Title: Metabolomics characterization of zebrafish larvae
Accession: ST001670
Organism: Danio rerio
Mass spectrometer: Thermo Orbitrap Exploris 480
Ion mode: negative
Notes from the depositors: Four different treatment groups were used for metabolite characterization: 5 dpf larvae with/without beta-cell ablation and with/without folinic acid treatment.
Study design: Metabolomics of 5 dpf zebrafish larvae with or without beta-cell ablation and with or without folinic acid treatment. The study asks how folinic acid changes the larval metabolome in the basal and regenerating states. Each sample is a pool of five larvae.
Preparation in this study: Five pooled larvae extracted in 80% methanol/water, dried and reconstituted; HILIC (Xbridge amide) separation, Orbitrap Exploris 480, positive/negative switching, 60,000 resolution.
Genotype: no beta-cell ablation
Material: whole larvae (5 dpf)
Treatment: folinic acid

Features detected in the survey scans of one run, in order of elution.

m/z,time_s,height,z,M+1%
166.995,417,1.4e5,-,-
201.125,417,1.2e5,-,-
175.063,417,9.7e4,-,-
340.095,417,9.7e4,-,-
253.111,417,8.1e4,-,-
259.069,417,7.0e4,-,-
166.037,417,6.3e4,-,-
222.077,417,6.0e4,-,-
429.236,417,3.3e5,1,24
496.228,417,1.2e5,-,-
294.050,417,7.5e4,-,-
485.069,417,6.4e4,-,-
318.113,418,2.0e5,-,-
420.102,418,1.3e5,-,-
375.117,418,1.2e5,-,-
643.089,418,1.0e5,-,-
186.008,418,8.6e4,-,-
415.135,419,6.1e5,1,21
110.072,419,4.1e5,-,-
278.076,419,2.1e5,-,-
208.048,419,1.6e5,-,-
264.060,419,1.5e5,-,-
208.077,419,1.3e5,-,-
431.108,419,1.3e5,-,-
376.122,419,1.2e5,-,-
195.066,419,7.6e4,-,-
572.273,419,7.3e4,-,-
471.136,419,7.1e4,-,-
296.999,419,6.3e4,-,-
166.073,419,5.7e4,-,-
184.010,419,4.7e5,-,-
236.079,419,4.3e5,-,-
449.154,419,4.3e5,1,23
141.017,419,4.1e5,-,-
162.042,419,2.9e5,-,-
332.111,419,2.6e5,-,-
242.078,419,2.0e5,-,-
178.062,419,1.1e5,-,-
388.100,419,9.0e4,-,-
376.136,419,8.9e4,-,-
151.061,419,8.8e4,-,-
367.106,419,8.8e4,-,-
338.085,419,7.5e4,-,-
206.032,420,3.6e5,-,-
139.043,420,1.2e5,-,-
253.078,421,4.1e5,-,-
99.009,421,3.1e5,-,-
176.058,421,2.2e5,-,-
119.017,421,1.7e5,-,-
251.063,421,1.5e5,-,-
265.965,421,9.3e4,-,-
149.047,421,3.7e5,-,-
150.039,421,3.4e5,-,-
154.058,421,2.3e5,-,-
422.118,421,1.3e5,-,-
100.040,421,9.1e4,-,-
258.146,421,6.1e4,-,-
202.988,422,2.6e5,-,-
265.123,422,2.4e5,-,-
339.093,422,1.5e5,-,-
304.034,422,6.1e4,-,-
217.003,423,4.8e5,-,-
414.109,423,1.9e5,-,-
285.059,423,1.4e5,-,-
371.084,423,1.2e5,-,-
271.044,423,9.3e4,-,-
448.119,423,6.8e4,-,-
217.066,423,6.6e4,-,-
169.025,423,5.5e4,-,-
150.031,423,2.7e5,-,-
327.156,423,1.5e5,-,-
182.085,423,1.2e5,-,-
201.026,424,2.9e5,-,-
93.021,424,1.5e5,-,-
203.020,424,1.5e5,-,-
118.016,424,7.5e4,-,-
203.066,425,6.0e5,-,-
293.114,425,2.4e5,-,-
282.005,425,1.7e5,-,-
103.004,425,1.6e5,-,-
178.051,425,1.6e5,-,-
249.059,425,1.5e5,-,-
235.046,425,1.1e5,-,-
128.035,425,9.6e4,-,-
97.029,425,6.5e4,-,-
347.079,425,6.5e4,-,-
136.033,425,1.0e5,-,-
112.999,425,7.7e4,-,-
143.071,425,7.2e4,-,-
188.033,426,2.0e5,-,-
103.015,426,1.9e5,-,-
391.151,426,1.6e5,-,-
449.076,426,1.3e5,-,-
143.035,426,8.6e4,-,-
262.070,427,3.8e5,-,-
196.063,427,3.4e5,-,-
190.094,427,3.0e5,-,-
196.057,427,2.6e5,-,-
187.025,427,2.5e5,-,-
399.096,427,2.4e5,-,-
255.113,427,2.0e5,-,-
248.054,427,1.8e5,-,-
153.019,427,1.7e5,-,-
318.102,427,1.6e5,-,-
298.093,427,1.6e5,-,-
406.112,427,1.5e5,-,-
642.092,427,1.5e5,-,-
382.115,427,1.4e5,-,-
187.109,427,1.4e5,-,-
229.053,427,1.1e5,-,-
233.030,427,9.9e4,-,-
245.054,427,9.8e4,-,-
111.009,427,9.3e4,-,-
116.929,427,7.9e4,-,-
185.046,427,6.0e5,-,-
181.064,427,4.3e5,-,-
178.067,427,4.2e5,-,-
208.061,427,3.8e5,-,-
155.035,427,3.0e5,-,-
295.998,427,2.6e5,-,-
245.078,427,2.4e5,-,-
87.009,427,2.2e5,-,-
119.050,427,1.4e5,-,-
129.056,427,1.1e5,-,-
332.125,427,1.0e5,-,-
112.015,427,9.2e4,-,-
125.024,427,6.6e4,-,-
209.080,428,5.8e5,-,-
201.040,428,5.2e5,-,-
403.556,428,4.2e5,-,-
327.063,428,3.2e5,-,-
195.074,428,2.6e5,-,-
407.119,428,1.4e5,-,-
109.030,428,1.2e5,-,-
298.024,428,1.1e5,-,-
338.056,428,1.0e5,-,-
95.014,428,1.0e5,-,-
217.035,428,9.8e4,-,-
333.077,429,3.6e5,-,-
279.099,429,3.5e5,-,-
104.043,429,2.6e5,-,-
110.985,429,2.4e5,-,-
75.009,429,2.0e5,-,-
127.040,429,2.0e5,-,-
838.174,429,1.6e5,-,-
237.091,429,1.4e5,-,-
145.051,429,1.3e5,-,-
360.130,429,1.3e5,-,-
286.978,429,1.1e5,-,-
302.981,429,1.0e5,-,-
125.006,429,1.0e5,-,-
195.051,429,8.6e4,-,-
305.063,429,8.0e4,-,-
328.071,429,5.5e5,-,-
120.032,429,4.0e5,-,-
275.089,429,3.2e5,-,-
499.051,429,2.2e5,-,-
251.018,429,1.6e5,-,-
330.167,429,9.0e4,-,-
794.158,430,4.2e5,-,-
382.550,430,2.2e5,-,-
793.154,430,1.7e5,-,-
105.038,430,1.2e5,-,-
203.134,430,5.4e4,-,-
175.038,431,5.0e5,-,-
181.058,431,5.0e5,-,-
349.089,431,3.2e5,-,-
222.062,431,2.6e5,-,-
321.038,431,1.7e5,-,-
257.078,431,1.6e5,-,-
83.025,431,1.3e5,-,-
286.060,431,1.2e5,-,-
820.213,431,1.2e5,-,-
376.120,431,1.2e5,-,-
154.051,431,1.0e5,-,-
79.957,431,1.0e5,-,-
218.073,431,9.7e4,-,-
146.082,431,9.4e4,-,-
565.121,431,9.3e4,-,-
133.033,431,7.9e4,-,-
151.043,431,5.6e5,-,-
231.062,431,4.2e5,-,-
115.004,431,3.4e5,-,-
135.043,431,1.0e5,-,-
121.016,431,7.2e4,-,-
120.079,431,6.1e4,-,-
121.082,432,3.6e5,-,-
473.225,432,3.0e5,-,-
302.099,432,1.7e5,-,-
154.018,432,1.6e5,-,-
264.036,432,1.3e5,-,-
273.966,432,1.2e5,-,-
112.040,432,1.2e5,-,-
138.971,432,1.1e5,-,-
205.035,432,1.1e5,-,-
212.060,432,7.8e4,-,-
317.085,433,4.4e5,-,-
89.036,433,3.3e5,-,-
227.091,433,2.1e5,-,-
399.680,433,2.1e5,-,-
